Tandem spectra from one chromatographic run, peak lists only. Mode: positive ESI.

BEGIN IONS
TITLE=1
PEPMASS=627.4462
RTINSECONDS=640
155.078 106
174.074 138
203.094 103
232.116 97
249.062 47
261.138 46
380.249 52
389.254 79
438.295 48
447.298 112
505.337 72
525.356 57
542.018 99
563.383 124
621.421 66
623.034 44
624.037 999
625.036 169
END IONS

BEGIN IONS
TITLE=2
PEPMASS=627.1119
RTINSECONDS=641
117.091 70
157.106 49
174.075 80
232.111 65
380.251 66
389.253 95
409.268 54
438.294 44
438.792 44
447.299 75
467.309 40
505.338 74
542.014 81
554.381 44
563.380 60
623.038 95
624.039 999
625.039 180
END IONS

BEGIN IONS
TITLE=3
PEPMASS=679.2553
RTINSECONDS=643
288.887 43
290.886 44
337.106 485
338.109 73
365.139 999
366.142 264
367.148 36
677.371 36
677.417 103
END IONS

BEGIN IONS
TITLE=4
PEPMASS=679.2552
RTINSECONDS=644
252.861 31
288.887 63
290.877 50
337.107 604
338.106 115
365.138 999
366.047 33
366.144 252
367.150 62
677.417 112
END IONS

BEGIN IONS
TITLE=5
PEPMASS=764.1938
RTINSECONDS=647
389.254 68
409.263 54
438.283 70
467.313 78
496.332 62
505.333 51
525.352 71
554.380 69
737.511 68
764.194 999
END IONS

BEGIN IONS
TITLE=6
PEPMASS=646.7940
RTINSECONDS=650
117.092 194
155.078 123
203.095 268
232.113 286
337.106 999
342.222 137
351.226 136
389.248 196
409.273 283
409.769 137
438.296 152
447.298 123
467.309 153
496.335 165
505.335 223
525.858 148
563.382 155
621.422 274
END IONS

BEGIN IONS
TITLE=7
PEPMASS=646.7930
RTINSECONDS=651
155.079 165
174.074 329
313.203 127
337.107 999
389.251 229
409.269 431
438.294 230
438.790 173
447.298 304
467.310 204
496.334 200
496.836 129
505.339 227
539.286 140
563.377 151
583.392 160
621.423 311
622.429 191
END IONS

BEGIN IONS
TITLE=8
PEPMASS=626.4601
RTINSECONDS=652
478.994 28
540.013 27
541.010 101
542.012 20
559.021 30
622.033 30
622.938 21
623.036 999
623.376 27
624.037 261
END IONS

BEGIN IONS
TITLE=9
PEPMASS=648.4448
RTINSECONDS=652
117.091 15
155.082 11
203.096 13
337.107 143
338.113 24
351.228 13
371.243 11
380.251 12
389.251 28
409.270 21
438.291 27
447.293 20
467.311 22
496.335 18
505.332 15
563.379 24
621.425 27
648.445 999
END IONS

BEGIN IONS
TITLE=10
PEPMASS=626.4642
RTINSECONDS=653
476.998 21
478.994 37
540.005 29
541.013 101
559.023 50
622.035 36
623.036 999
623.384 28
624.039 284
END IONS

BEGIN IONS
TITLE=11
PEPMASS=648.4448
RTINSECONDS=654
117.092 21
337.107 131
338.109 19
371.248 18
380.249 20
389.249 23
409.268 13
438.286 20
438.795 16
447.297 47
467.305 15
467.818 18
496.334 22
496.835 15
505.339 32
563.386 27
621.424 24
648.446 999
END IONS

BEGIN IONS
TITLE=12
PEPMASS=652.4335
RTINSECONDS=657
155.078 37
203.096 42
233.112 33
247.049 52
307.104 34
337.107 932
338.107 199
425.181 39
447.303 44
505.337 89
563.389 34
621.424 39
648.443 132
648.780 923
649.115 999
649.446 476
649.782 145
650.128 40
END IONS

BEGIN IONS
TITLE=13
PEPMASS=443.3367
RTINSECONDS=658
399.243 56
441.326 50
443.337 999
END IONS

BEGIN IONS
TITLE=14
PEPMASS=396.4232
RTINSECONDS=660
396.421 999
END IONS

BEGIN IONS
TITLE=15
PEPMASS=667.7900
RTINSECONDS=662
342.226 44
366.141 37
380.260 45
389.249 42
409.269 34
409.768 36
438.291 44
447.291 47
563.381 38
667.791 999
END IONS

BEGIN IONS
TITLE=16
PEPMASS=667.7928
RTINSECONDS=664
174.071 23
204.091 24
342.224 26
380.256 24
409.267 46
409.780 24
437.278 23
438.292 61
438.789 30
447.299 66
467.310 33
496.327 25
505.346 39
525.356 31
525.854 26
554.887 30
621.412 43
667.792 999
END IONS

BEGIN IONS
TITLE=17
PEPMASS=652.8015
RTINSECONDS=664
108.086 26
117.093 87
137.109 29
166.127 40
175.134 91
233.174 33
337.106 999
338.110 200
339.113 36
389.252 37
447.294 31
563.376 40
621.432 40
649.104 104
649.450 72
649.789 65
END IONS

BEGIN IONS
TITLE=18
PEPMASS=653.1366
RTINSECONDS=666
87.046 66
99.081 42
108.086 202
115.075 101
117.092 134
137.109 53
166.124 57
175.133 51
313.204 48
337.106 999
338.107 203
389.248 69
447.298 51
505.338 57
563.388 93
621.418 62
621.456 48
649.780 41
END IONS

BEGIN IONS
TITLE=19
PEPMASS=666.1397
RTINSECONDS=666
117.093 542
186.126 539
232.117 602
351.230 473
380.253 583
380.750 432
389.248 630
409.272 807
409.778 542
438.290 668
447.290 999
467.305 679
496.331 758
505.341 397
525.356 539
563.379 484
621.422 717
663.469 471
END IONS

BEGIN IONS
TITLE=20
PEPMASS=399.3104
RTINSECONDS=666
115.964 98
133.973 63
151.984 60
373.967 58
396.422 105
397.425 93
399.310 999
END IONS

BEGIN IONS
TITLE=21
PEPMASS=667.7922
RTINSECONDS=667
117.092 16
175.134 14
186.123 18
313.198 22
380.250 13
389.255 40
409.271 17
438.289 23
438.794 15
447.296 41
467.311 37
487.321 14
496.335 18
505.335 27
525.357 26
563.380 34
621.427 30
667.792 999
END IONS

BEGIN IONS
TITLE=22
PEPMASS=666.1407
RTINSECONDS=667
157.103 437
174.072 487
232.117 444
351.231 413
380.248 942
389.254 831
409.264 907
409.774 692
438.290 845
447.297 999
467.302 680
496.331 713
505.338 753
525.355 401
525.850 480
563.376 527
621.421 730
663.469 631
END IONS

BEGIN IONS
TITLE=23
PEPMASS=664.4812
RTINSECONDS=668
117.093 396
313.202 409
351.224 424
380.246 939
389.253 537
409.269 825
438.288 679
438.796 426
447.292 671
448.300 406
467.315 640
467.807 470
496.332 999
505.333 769
525.354 549
554.376 559
563.376 622
621.422 611
END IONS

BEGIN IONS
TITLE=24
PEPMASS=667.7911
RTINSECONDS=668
117.093 14
186.126 13
351.226 15
371.245 21
380.247 27
389.253 29
409.268 29
438.289 35
438.791 15
447.298 30
467.311 28
496.334 27
505.340 29
525.349 17
554.375 13
563.379 23
621.423 37
667.791 999
END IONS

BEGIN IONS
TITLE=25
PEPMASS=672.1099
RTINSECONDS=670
203.093 55
232.119 43
261.138 41
286.885 83
307.099 75
365.141 39
447.300 60
505.333 48
563.369 45
621.430 77
667.791 70
668.130 167
668.403 66
668.460 999
668.796 606
669.126 217
669.430 47
669.938 92
END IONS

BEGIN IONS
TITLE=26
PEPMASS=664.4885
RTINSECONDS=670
117.091 518
175.135 450
186.125 455
215.144 472
389.254 790
409.268 885
438.290 638
438.786 596
447.294 859
448.298 452
467.310 999
467.817 438
496.332 624
496.835 486
505.335 915
554.377 441
563.377 564
621.419 721
END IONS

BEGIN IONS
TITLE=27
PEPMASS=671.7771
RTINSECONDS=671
203.089 20
249.061 25
250.862 28
447.288 28
505.333 40
563.381 39
621.417 66
667.452 35
667.791 187
668.126 999
668.377 51
668.460 985
668.796 430
668.904 21
669.128 103
669.459 54
669.805 24
END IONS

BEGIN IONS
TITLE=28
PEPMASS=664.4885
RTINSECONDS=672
117.093 548
175.134 446
313.203 528
331.212 347
380.248 501
389.254 880
409.272 659
409.772 433
438.291 821
438.789 571
447.296 999
467.310 680
467.811 494
496.330 507
505.340 774
525.350 380
563.377 769
621.422 650
END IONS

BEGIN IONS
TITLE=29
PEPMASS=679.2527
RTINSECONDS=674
288.878 43
337.108 632
338.109 106
365.136 999
366.143 298
409.270 41
437.277 62
447.295 41
676.790 78
677.128 88
677.373 57
677.411 121
677.454 133
END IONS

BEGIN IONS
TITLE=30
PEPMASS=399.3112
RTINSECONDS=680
115.964 63
117.962 61
352.681 107
353.176 51
399.307 999
END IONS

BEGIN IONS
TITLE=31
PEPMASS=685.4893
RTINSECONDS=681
117.091 603
174.072 510
175.134 704
233.176 569
380.244 691
389.253 687
409.268 868
438.790 560
447.290 999
448.298 489
467.317 539
467.816 468
496.329 742
505.343 784
525.348 839
563.383 906
621.426 738
679.463 624
END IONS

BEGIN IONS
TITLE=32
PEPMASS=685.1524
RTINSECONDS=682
117.094 475
186.126 338
313.202 445
337.113 379
389.252 628
409.269 999
409.770 683
438.292 692
447.297 500
467.316 401
467.812 414
496.334 571
505.332 346
525.356 409
554.377 511
563.389 502
621.425 606
679.465 656
END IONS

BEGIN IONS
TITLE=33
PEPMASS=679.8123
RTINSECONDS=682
337.107 387
338.112 64
365.138 999
366.142 205
371.240 66
380.250 99
409.266 132
438.295 122
447.294 95
467.312 76
467.816 92
496.335 83
505.339 89
525.360 68
554.877 61
676.792 62
677.117 89
677.414 97
END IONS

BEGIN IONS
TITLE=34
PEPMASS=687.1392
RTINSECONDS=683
117.093 28
380.750 17
389.253 20
409.270 29
409.768 25
438.289 39
438.793 16
447.298 34
467.313 49
496.333 30
505.336 19
525.357 27
554.378 18
563.384 21
621.420 23
679.462 27
680.469 15
687.140 999
END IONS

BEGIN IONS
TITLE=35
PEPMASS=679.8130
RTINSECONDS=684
186.125 112
337.106 430
338.112 89
365.138 999
366.142 205
380.247 91
389.259 84
409.269 160
409.772 82
438.289 150
447.297 164
467.311 124
496.333 154
505.342 109
554.368 107
676.785 97
677.406 84
677.455 84
END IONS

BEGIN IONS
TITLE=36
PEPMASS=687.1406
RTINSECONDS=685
351.230 17
380.248 32
380.752 20
389.253 34
409.270 43
409.768 23
438.292 48
447.294 42
467.307 38
496.332 43
505.332 16
525.351 27
525.855 17
563.380 17
621.424 32
622.425 17
679.460 31
687.139 999
END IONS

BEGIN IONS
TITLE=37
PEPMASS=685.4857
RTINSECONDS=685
117.093 524
313.200 344
351.228 422
380.248 563
389.251 779
409.267 809
409.773 606
438.291 999
438.797 749
447.291 633
467.314 901
467.807 614
496.336 760
505.343 770
525.354 533
563.378 569
621.417 573
679.464 550
END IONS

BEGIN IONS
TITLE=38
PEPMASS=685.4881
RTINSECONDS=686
117.094 537
351.227 471
380.248 420
389.254 937
409.271 922
438.292 999
438.792 538
447.294 637
467.307 613
467.812 427
496.328 395
505.339 768
554.371 383
563.379 615
621.424 601
622.430 405
679.459 676
680.471 494
END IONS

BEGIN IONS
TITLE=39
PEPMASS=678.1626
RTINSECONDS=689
186.124 123
337.106 404
351.226 123
365.138 999
366.141 241
380.249 166
389.254 122
409.270 198
409.771 118
438.289 246
438.790 110
447.295 224
467.309 193
467.813 129
496.329 186
505.335 106
525.352 160
563.383 99
END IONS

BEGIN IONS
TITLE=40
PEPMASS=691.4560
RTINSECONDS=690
174.073 76
232.115 54
261.132 54
307.103 42
389.249 44
423.188 66
447.292 50
505.344 46
563.369 41
597.311 55
621.420 52
679.467 44
687.467 273
687.688 42
687.807 999
688.145 741
688.478 295
688.817 86
END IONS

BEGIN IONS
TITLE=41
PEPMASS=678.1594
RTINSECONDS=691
117.091 140
337.106 574
338.111 158
365.138 999
366.140 178
380.248 196
389.255 149
409.268 245
438.295 245
438.792 132
447.295 185
467.309 217
467.810 124
496.330 213
505.339 122
525.353 177
554.378 157
563.379 111
END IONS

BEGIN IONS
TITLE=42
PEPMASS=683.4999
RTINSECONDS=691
117.090 457
365.137 652
366.141 561
380.249 822
389.255 501
409.268 963
409.771 533
438.287 999
438.793 602
447.296 763
467.311 703
467.817 570
496.332 689
505.337 691
525.352 564
563.384 548
621.423 585
679.465 480
END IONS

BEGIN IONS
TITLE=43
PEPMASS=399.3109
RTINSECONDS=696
115.965 155
397.296 50
399.311 999
END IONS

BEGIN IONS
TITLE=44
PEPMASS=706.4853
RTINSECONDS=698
365.137 511
366.141 136
380.251 40
409.268 46
409.768 40
438.288 39
447.295 44
467.308 61
467.812 29
496.322 32
496.831 36
505.336 36
554.376 30
563.377 37
621.426 32
679.464 56
680.454 32
706.486 999
END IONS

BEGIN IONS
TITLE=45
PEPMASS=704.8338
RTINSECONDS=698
117.094 64
186.121 65
365.137 999
366.139 191
380.248 87
409.264 72
438.290 168
438.787 126
447.294 101
467.314 158
487.323 64
496.332 160
505.342 66
525.356 145
563.383 134
622.421 71
679.466 144
END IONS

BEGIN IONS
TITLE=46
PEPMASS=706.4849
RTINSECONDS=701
365.136 228
366.140 49
380.244 24
380.755 20
409.265 22
438.291 41
438.793 18
447.297 37
467.309 58
496.335 21
496.831 25
505.333 40
525.355 21
554.371 27
563.381 26
621.417 31
679.461 42
706.486 999
END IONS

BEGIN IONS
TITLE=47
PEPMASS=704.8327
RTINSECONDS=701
117.095 103
186.124 96
365.138 999
366.139 105
371.247 94
380.249 92
389.250 151
409.259 151
409.770 112
438.291 196
447.296 183
467.311 184
496.832 110
505.335 121
525.354 117
554.382 99
563.375 147
679.465 182
END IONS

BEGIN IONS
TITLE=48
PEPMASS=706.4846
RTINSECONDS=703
117.092 29
186.124 23
365.138 150
366.145 29
380.246 23
389.254 32
409.267 25
438.290 34
438.791 24
447.297 37
467.313 35
496.332 25
505.337 28
525.857 20
563.382 34
621.419 31
680.467 20
706.486 999
END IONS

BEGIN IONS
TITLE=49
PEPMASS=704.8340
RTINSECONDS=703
175.134 148
186.123 134
365.138 999
380.251 226
389.254 210
409.269 188
438.292 342
438.794 211
447.295 278
467.308 254
467.810 209
496.331 291
496.832 155
505.333 182
525.358 133
563.377 143
621.428 199
679.466 213
END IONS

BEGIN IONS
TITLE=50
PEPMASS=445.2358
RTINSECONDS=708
179.071 49
259.038 57
333.095 58
343.161 58
389.172 125
443.336 999
445.237 443
END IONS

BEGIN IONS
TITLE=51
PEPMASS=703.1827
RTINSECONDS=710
117.091 299
175.132 341
365.137 999
380.249 453
389.250 336
409.267 760
409.768 404
438.289 625
447.289 509
467.309 659
496.333 426
496.829 365
505.338 427
525.357 369
525.855 312
563.380 440
583.396 334
679.462 397
END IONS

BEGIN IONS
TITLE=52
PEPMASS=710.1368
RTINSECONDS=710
365.138 130
366.143 33
706.149 87
706.486 972
706.821 999
707.154 539
707.490 238
707.823 58
END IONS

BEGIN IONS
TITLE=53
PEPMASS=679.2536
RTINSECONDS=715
243.097 45
337.106 640
338.104 77
365.136 999
366.141 227
367.142 47
677.416 156
END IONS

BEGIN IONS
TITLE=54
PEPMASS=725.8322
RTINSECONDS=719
175.131 43
190.900 37
351.227 36
438.291 33
438.790 59
467.803 47
496.338 37
680.462 33
724.245 33
725.832 999
END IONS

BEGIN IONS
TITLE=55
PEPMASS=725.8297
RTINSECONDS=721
117.092 33
438.283 42
438.792 31
467.805 29
496.327 38
621.426 31
725.832 999
END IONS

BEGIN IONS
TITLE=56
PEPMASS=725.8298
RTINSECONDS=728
157.105 8
351.225 9
380.250 9
438.286 20
438.787 13
447.293 10
448.303 8
467.314 31
496.330 8
680.487 9
706.469 8
724.246 10
725.831 999
END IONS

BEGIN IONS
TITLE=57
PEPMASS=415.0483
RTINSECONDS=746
105.034 285
149.060 999
150.063 97
150.983 136
168.995 60
176.998 48
194.974 30
195.011 105
200.983 26
212.983 110
220.991 63
230.996 44
239.000 171
257.012 50
265.016 54
283.026 257
284.029 43
415.045 27
END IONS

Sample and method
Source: Homo sapiens
Mass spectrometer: maXis
Preparation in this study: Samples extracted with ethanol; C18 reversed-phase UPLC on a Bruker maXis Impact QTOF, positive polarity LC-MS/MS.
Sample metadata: material: skin swab; clinical group: healthy late preterm infant; method: C18 RP-UPLC maXis Impact positive mode
Repository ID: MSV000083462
